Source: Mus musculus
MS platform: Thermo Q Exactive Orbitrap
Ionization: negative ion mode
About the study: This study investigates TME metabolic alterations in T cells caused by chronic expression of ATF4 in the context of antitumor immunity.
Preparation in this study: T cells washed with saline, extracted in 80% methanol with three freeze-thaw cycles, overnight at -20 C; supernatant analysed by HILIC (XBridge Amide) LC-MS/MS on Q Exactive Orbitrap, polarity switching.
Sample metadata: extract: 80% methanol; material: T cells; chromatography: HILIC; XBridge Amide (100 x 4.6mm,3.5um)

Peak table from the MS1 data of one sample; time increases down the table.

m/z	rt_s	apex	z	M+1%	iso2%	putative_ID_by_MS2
122.025	581	1.7e6	-	-	-	C6H4NO2-
108.012	581	1.7e6	1	2	4
88.041	584	2.7e6	-	-	-
130.051	586	4.2e6	1	5	-
129.019	588	9.1e5	1	7	-
60.017	591	1.9e6	-	-	-
173.009	593	3.3e6	1	5	1
141.017	594	6.5e6	-	-	-
116.072	596	1.4e7	-	-	-	C5H10NO2-
131.091	596	2.8e6	-	-	-
60.017	596	1.9e6	-	-	-
117.019	596	1.2e6	-	-	-	C4H5O4-
119.035	598	7.0e6	-	-	-
75.009	598	1.2e6	-	-	-
92.035	598	5.7e5	-	-	-
133.008	598	5.6e5	-	-	-
89.025	599	6.1e7	1	0	-
122.025	599	1.8e6	-	-	-
133.009	599	5.0e5	-	-	-
118.051	601	9.3e5	1	5	-
89.025	606	5.8e7	-	-	-
75.009	608	1.1e6	1	3	-
133.014	609	8.8e7	1	5	1	C4H5O5-
115.004	609	3.3e6	-	-	-
88.041	609	1.6e6	-	-	-
133.009	611	7.4e5	-	-	-
130.051	611	5.5e5	-	-	-
133.019	613	6.1e5	-	-	-
89.025	616	6.0e7	1	0	-
141.017	618	5.0e6	-	-	-
306.076	619	6.2e6	1	10	1
74.025	619	3.1e6	1	2	-
114.056	619	9.6e5	-	-	-	C5H8NO2-
130.087	621	4.2e7	-	-	-
255.233	621	5.2e5	-	-	-
146.046	623	2.1e7	1	6	1	C5H8NO4-
122.025	623	1.7e6	-	-	-	C6H4NO2-
117.075	623	6.5e5	-	-	-
75.009	624	1.2e6	-	-	-
130.051	626	4.8e5	-	-	-
122.025	628	1.7e6	-	-	-	C6H4NO2-
92.035	630	5.8e5	-	-	-
61.018	631	8.2e5	-	-	-
316.117	633	4.7e5	1	11	-
122.025	636	1.8e6	-	-	-
141.017	638	6.3e6	-	-	-
132.030	638	5.3e6	1	4	1	C4H7NO4 [M-H]-
115.040	638	6.7e5	-	-	-	C5H7O3-
89.025	640	6.0e7	-	-	-
164.072	640	3.9e6	-	-	-	C9H11NO2 [M-H]-
87.009	640	1.1e6	-	-	-
558.065	640	5.5e5	1	18	-
89.022	641	5.0e5	-	-	-
60.017	643	1.8e6	-	-	-
104.035	643	1.6e6	1	4	-	C3H6NO3-
113.036	645	5.5e5	-	-	-
130.051	645	4.6e5	1	8	72
131.046	646	8.2e6	1	4	5
75.009	651	1.1e6	-	-	-
74.025	651	1.1e6	-	-	-
141.017	653	7.1e6	-	-	-
606.075	653	1.7e6	1	19	6
92.035	653	6.0e5	-	-	-
302.533	653	5.4e5	2	20	-
114.056	655	1.0e6	-	-	-	C5H8NO2-
89.025	660	5.4e7	1	0	-
111.020	662	6.5e5	-	-	-
89.025	665	6.0e7	1	0	-
75.009	667	1.2e6	1	3	-
130.087	673	4.4e7	1	7	-
116.072	673	1.4e7	-	-	-	C5H10NO2-
96.960	673	1.5e6	-	-	-
239.077	673	1.5e6	1	8	2
88.041	673	1.1e6	-	-	-
111.020	673	6.2e5	-	-	-
179.056	673	5.9e5	1	6	-
130.051	675	4.6e5	-	-	-
61.018	677	9.3e5	-	-	-
89.025	679	5.8e7	-	-	-
119.035	680	7.0e6	-	-	-
254.968	682	2.2e6	1	6	13
132.946	682	1.6e6	1	2	35
352.945	682	8.1e5	1	9	24
156.991	684	6.3e7	1	4	8
187.001	684	1.6e6	1	6	7
142.975	684	5.9e5	-	-	-
130.051	684	4.7e5	-	-	-
88.041	685	1.1e6	-	-	-
148.061	685	9.6e5	-	-	-	C5H10NO4-
662.104	685	6.9e5	1	26	6
565.049	685	5.8e5	1	19	6	Uridine diphosphate glucose, C15H24N2O17P2 [M-H]-
142.020	687	1.3e6	-	-	-
179.038	689	1.1e6	1	7	-
336.971	689	7.5e5	1	10	14
116.972	690	2.9e6	-	-	-
238.994	692	3.4e6	1	6	6
127.001	692	2.1e6	-	-	-
418.974	692	4.8e5	1	9	-
278.986	692	4.6e5	-	-	-
320.997	695	3.8e6	1	10	7
60.017	695	2.1e6	-	-	-
140.971	695	7.5e5	-	-	-
116.972	697	3.8e6	-	-	-
403.000	697	2.8e6	1	11	-
485.003	697	1.6e6	-	-	-
141.194	699	1.1e6	-	-	-
141.062	699	8.4e5	-	-	-
89.025	702	4.5e7	-	-	-
60.017	702	2.3e6	-	-	-
140.840	702	1.4e6	-	-	-
141.193	703	2.1e6	1	5	-
141.009	703	9.6e5	-	-	-
140.972	705	1.1e6	-	-	-
171.028	707	7.8e6	1	6	-
127.001	707	4.4e6	-	-	-
141.011	707	2.7e6	-	-	-
253.031	707	1.4e6	-	-	-
567.007	707	1.2e6	-	-	-
118.969	707	1.1e6	-	-	-
280.978	707	8.9e5	1	8	35
335.034	707	8.5e5	-	-	-
649.011	707	8.2e5	1	23	14
198.976	707	7.9e5	-	-	-
731.016	707	4.6e5	-	-	-
140.999	712	6.1e5	-	-	-
141.005	713	4.8e5	-	-	-
89.025	718	3.3e7	-	-	-
141.061	726	8.3e5	-	-	-
140.996	728	5.4e5	-	-	-
60.017	730	2.1e6	-	-	-
362.982	730	6.7e5	-	-	-
141.035	731	9.3e5	-	-	-
263.012	733	3.5e6	-	-	-
141.023	733	2.7e6	-	-	-
345.016	733	2.7e6	-	-	-
141.062	733	1.3e6	-	-	-
119.035	735	6.1e6	-	-	-
141.021	735	2.3e6	-	-	-
553.011	736	5.5e5	-	-	-
89.025	738	2.8e7	-	-	-
141.024	738	1.2e6	-	-	-
127.001	744	4.1e6	1	5	-
140.843	744	1.6e6	-	-	-
140.999	744	8.2e5	-	-	-
307.027	746	1.2e6	1	13	-
140.972	746	1.2e6	-	-	-
141.063	746	9.5e5	-	-	-
61.228	746	5.2e5	-	-	-
141.017	748	4.2e8	-	-	-
116.072	748	9.3e6	-	-	-	C5H10NO2-
143.021	748	2.8e6	1	6	-
60.017	748	2.4e6	-	-	-
645.018	748	7.3e5	2	44	-
417.037	748	6.0e5	-	-	-
223.029	748	5.4e5	-	-	-
119.035	749	6.0e6	-	-	-
470.033	749	3.4e6	-	-	-
141.194	749	1.7e6	-	-	-
821.007	749	1.3e6	-	-	-
209.004	749	9.6e5	-	-	-
492.990	749	9.6e5	-	-	-
198.075	749	9.4e5	-	-	-
727.023	749	8.1e5	-	-	-
698.002	749	5.8e5	-	-	-
850.031	749	5.1e5	-	-	-
223.020	751	9.5e7	1	7	-
305.023	751	7.5e7	-	-	-
551.031	751	1.9e7	1	15	-
116.972	751	2.2e6	-	-	-
427.019	751	1.8e6	-	-	-
656.999	751	1.7e6	-	-	-
124.002	751	1.6e6	-	-	-
739.003	751	1.4e6	1	27	-
389.031	751	1.1e6	-	-	-
291.007	751	1.1e6	1	10	-
686.022	751	8.7e5	-	-	-
141.037	751	6.6e5	-	-	-
141.026	751	6.3e5	-	-	-
604.015	751	5.6e5	-	-	-
141.011	753	3.0e6	-	-	-
141.193	753	2.5e6	-	-	-
294.094	753	4.8e5	-	-	-
89.025	754	2.4e7	-	-	-
212.090	754	1.8e6	-	-	-
768.026	754	7.2e5	1	26	-
373.011	754	7.0e5	-	-	-
223.031	754	6.5e5	-	-	-
469.029	756	2.7e7	-	-	-
142.020	756	1.8e7	-	-	-
306.026	756	6.2e6	-	-	-
574.994	756	1.6e6	1	19	-
140.840	756	1.4e6	-	-	-
756.045	756	6.9e5	2	52	-
809.027	756	6.5e5	2	68	-
387.026	758	4.5e7	1	11	-
89.025	758	2.7e7	-	-	-
633.038	758	1.1e7	1	16	4
715.042	758	7.1e6	1	21	6
797.046	758	3.4e6	1	23	-
127.997	758	1.5e6	-	-	-
